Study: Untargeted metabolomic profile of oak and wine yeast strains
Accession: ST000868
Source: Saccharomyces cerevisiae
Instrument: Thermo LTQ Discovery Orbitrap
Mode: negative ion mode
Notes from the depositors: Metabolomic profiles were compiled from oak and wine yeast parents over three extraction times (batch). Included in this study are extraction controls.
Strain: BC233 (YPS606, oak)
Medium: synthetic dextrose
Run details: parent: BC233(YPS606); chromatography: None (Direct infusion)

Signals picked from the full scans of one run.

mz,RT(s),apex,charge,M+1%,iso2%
656.783,20,2.6e5,-,-,-
72.967,20,6.6e4,-,-,-
72.977,20,5.0e4,-,-,-
268.861,20,4.7e4,-,-,-
216.125,20,4.7e4,-,-,-
72.972,20,4.4e4,-,-,-
655.974,21,1.1e5,-,-,-
164.157,21,8.7e4,-,-,-
164.140,21,7.1e4,-,-,-
787.859,21,5.1e4,-,-,-
269.249,21,4.3e4,-,-,-
225.008,21,3.1e4,-,-,-
339.201,21,2.7e4,-,-,-
655.944,21,8.2e4,-,-,-
72.957,21,7.4e4,-,-,-
256.855,21,7.4e4,-,-,-
164.211,21,5.9e4,-,-,-
164.066,22,1.2e5,-,-,-
211.061,22,1.1e5,-,-,-
164.076,22,9.9e4,-,-,-
164.094,22,9.7e4,-,-,-
238.860,22,7.2e4,-,-,-
290.843,22,5.4e4,-,-,-
299.203,22,3.9e4,-,-,-
164.057,22,3.7e4,-,-,-
94.981,22,2.0e6,-,-,-
656.137,22,4.1e5,3,110,-
656.185,22,2.6e5,-,-,-
656.215,22,2.5e5,-,-,-
164.015,22,1.0e5,-,-,-
115.017,22,1.0e5,-,-,-
164.039,22,6.7e4,-,-,-
252.887,22,4.6e4,-,-,-
236.862,23,3.0e5,-,-,-
157.064,23,1.6e5,-,-,-
159.007,23,9.6e4,-,-,-
164.119,23,9.5e4,-,-,-
164.193,23,5.9e4,-,-,-
679.337,23,4.8e4,-,-,-
154.916,23,4.2e4,-,-,-
272.829,23,3.7e4,-,-,-
656.437,23,4.1e5,-,-,-
164.109,23,1.1e5,-,-,-
164.125,23,9.0e4,-,-,-
656.904,23,8.6e4,-,-,-
195.688,23,6.1e4,-,-,-
205.053,23,3.9e4,-,-,-
317.026,23,3.2e4,-,-,-
656.597,24,3.4e5,-,-,-
164.096,24,1.2e5,-,-,-
164.129,24,9.9e4,-,-,-
147.068,24,9.2e4,-,-,-
164.165,24,8.3e4,-,-,-
655.913,24,1.8e5,-,-,-
72.904,24,9.7e4,-,-,-
164.032,24,8.4e4,-,-,-
655.703,24,7.9e4,-,-,-
72.898,24,6.4e4,-,-,-
72.921,24,6.4e4,-,-,-
72.883,24,4.3e4,-,-,-
178.061,24,3.3e4,-,-,-
76.971,25,7.9e5,-,-,-
164.089,25,1.2e5,-,-,-
164.050,25,1.0e5,-,-,-
320.845,25,1.0e5,-,-,-
198.906,25,6.6e4,-,-,-
72.913,25,6.0e4,-,-,-
336.818,25,5.0e4,-,-,-
333.000,25,3.9e4,-,-,-
94.981,25,2.1e6,-,-,-
164.078,25,1.2e5,-,-,-
160.950,25,1.2e5,-,-,-
196.964,25,1.1e5,-,-,-
164.036,25,8.7e4,-,-,-
72.914,25,7.0e4,-,-,-
72.906,25,5.5e4,-,-,-
72.910,25,5.2e4,-,-,-
181.083,25,2.8e4,-,-,-
222.886,26,8.8e4,-,-,-
270.850,26,8.8e4,-,-,-
398.793,26,5.2e4,-,-,-
344.825,26,4.7e4,-,-,-
326.559,26,2.1e5,-,-,-
342.827,26,1.6e5,-,-,-
192.995,26,1.6e5,-,-,-
318.902,26,1.2e5,-,-,-
164.103,26,1.1e5,-,-,-
304.871,26,7.4e4,-,-,-
354.833,26,6.3e4,-,-,-
348.827,26,3.5e4,-,-,-
297.245,26,3.2e4,-,-,-
656.007,26,1.6e5,-,-,-
276.855,26,1.5e5,-,-,-
116.960,26,1.2e5,-,-,-
164.099,26,1.0e5,-,-,-
358.801,26,8.8e4,-,-,-
72.911,26,7.0e4,-,-,-
382.819,26,5.7e4,-,-,-
77.970,26,5.0e4,-,-,-
464.766,26,2.8e4,-,-,-
656.512,27,3.5e5,-,-,-
656.058,27,2.8e5,-,-,-
195.693,27,7.5e4,-,-,-
230.951,27,5.2e4,-,-,-
72.963,27,4.3e4,-,-,-
72.889,27,4.3e4,-,-,-
317.025,27,4.0e4,-,-,-
164.000,27,3.7e4,-,-,-
220.888,27,6.9e5,-,-,-
656.303,27,4.4e5,-,-,-
656.249,27,3.4e5,-,-,-
656.495,27,3.1e5,-,-,-
260.881,27,2.5e5,-,-,-
302.928,27,1.8e5,-,-,-
72.926,27,9.8e4,-,-,-
164.059,27,9.2e4,-,-,-
72.917,27,7.2e4,-,-,-
164.140,27,6.7e4,-,-,-
279.003,27,4.3e4,-,-,-
144.976,27,3.9e4,-,-,-
150.948,27,3.8e4,-,-,-
164.071,28,9.3e4,-,-,-
164.046,28,7.8e4,-,-,-
72.917,28,7.2e4,-,-,-
164.028,28,5.5e4,-,-,-
656.832,29,2.6e5,3,83,-
656.897,29,2.2e5,-,-,-
164.207,29,9.5e4,-,-,-
164.162,29,7.8e4,-,-,-
72.980,29,5.2e4,-,-,-
72.995,29,3.0e4,-,-,-
326.578,29,2.2e5,-,-,-
164.053,29,1.2e5,-,-,-
72.908,29,8.1e4,-,-,-
164.017,29,6.8e4,-,-,-
72.898,29,4.8e4,-,-,-
699.409,29,4.2e4,-,-,-
196.917,29,2.9e4,-,-,-
656.596,30,3.5e5,-,-,-
656.743,30,2.0e5,-,-,-
164.159,30,7.4e4,-,-,-
164.150,30,7.3e4,-,-,-
72.918,30,6.2e4,-,-,-
485.703,30,5.1e4,-,-,-
164.230,30,8.2e4,-,-,-
164.183,30,5.6e4,-,-,-
274.869,30,4.4e4,-,-,-
72.964,30,4.4e4,-,-,-
299.260,30,3.4e4,-,-,-
103.058,30,2.6e4,-,-,-
252.887,30,2.3e4,-,-,-
656.670,31,2.5e5,-,-,-
254.876,31,1.6e5,-,-,-
164.199,31,5.8e4,-,-,-
164.203,31,5.5e4,-,-,-
72.977,31,5.0e4,-,-,-
72.983,31,4.5e4,-,-,-
72.967,31,3.6e4,-,-,-
197.064,31,2.6e4,-,-,-
302.891,31,2.4e4,-,-,-
656.349,31,3.9e5,-,-,-
656.479,31,3.0e5,-,-,-
72.941,31,1.1e5,-,-,-
350.871,31,3.2e4,-,-,-
321.212,32,3.9e4,-,-,-
262.879,32,3.8e4,-,-,-
656.530,32,4.3e5,-,-,-
164.115,32,1.3e5,-,-,-
72.938,32,9.1e4,-,-,-
164.062,32,8.6e4,-,-,-
164.040,32,5.3e4,-,-,-
317.026,32,4.3e4,-,-,-
288.876,32,2.6e4,-,-,-
656.328,33,3.0e5,-,-,-
164.120,33,9.1e4,-,-,-
164.073,33,7.7e4,-,-,-
72.944,33,6.4e4,-,-,-
332.854,33,5.6e4,-,-,-
293.101,33,3.1e4,-,-,-
655.792,33,9.1e4,-,-,-
164.043,33,7.1e4,-,-,-
164.096,33,6.2e4,-,-,-
656.057,34,2.9e5,-,-,-
655.925,34,1.6e5,-,-,-
164.025,34,1.2e5,-,-,-
72.896,34,7.5e4,-,-,-
72.898,34,5.9e4,-,-,-
72.899,34,5.4e4,-,-,-
308.928,34,5.0e4,-,-,-
72.889,34,4.8e4,-,-,-
87.541,34,3.2e4,-,-,-
655.958,34,3.6e5,-,-,-
655.858,34,3.4e5,3,61,-
164.008,34,1.1e5,-,-,-
164.021,34,8.8e4,-,-,-
72.885,34,6.6e4,-,-,-
164.012,34,5.3e4,-,-,-
72.895,34,4.2e4,-,-,-
288.896,34,3.6e4,-,-,-
655.733,35,6.5e4,-,-,-
